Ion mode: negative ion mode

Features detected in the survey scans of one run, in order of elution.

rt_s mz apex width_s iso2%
270 183.014 1.4e1 9 -
270 146.942 7.1e0 6 -
271 778.272 2.8e1 5 -
271 697.190 1.8e1 5 -
271 385.147 6.2e1 4 -
272 957.125 6.0e1 3 -
272 1009.044 5.5e1 2 -
272 525.041 5.3e1 4 -
272 576.973 5.1e1 3 -
272 993.067 4.1e1 4 -
272 587.231 3.2e1 3 -
272 152.893 2.6e1 5 -
272 226.874 2.5e1 3 -
272 951.114 2.1e1 3 -
272 740.199 1.8e1 3 -
272 115.919 1.6e1 5 -
272 283.997 4.6e1 4 -
272 259.007 4.3e1 4 -
272 224.005 2.7e1 2 -
273 948.125 4.6e1 3 -
273 283.003 2.3e1 4 -
273 514.184 2.1e1 3 -
273 966.099 1.9e1 3 -
273 894.270 1.4e1 5 -
273 421.154 6.2e1 4 -
273 888.181 3.3e1 2 -
274 581.179 6.4e1 4 -
274 179.056 3.0e1 3 -
274 502.121 2.8e1 4 -
274 101.025 1.3e1 2 -
274 501.149 4.0e1 3 -
274 520.071 2.4e1 4 -
274 860.262 2.2e1 4 -
275 591.163 3.6e1 3 -
275 207.016 2.2e1 4 -
275 775.249 1.0e1 2 -
276 697.184 2.7e1 5 -
276 728.203 1.0e1 3 -
277 1156.327 5.0e1 3 -
277 645.138 3.2e1 4 -
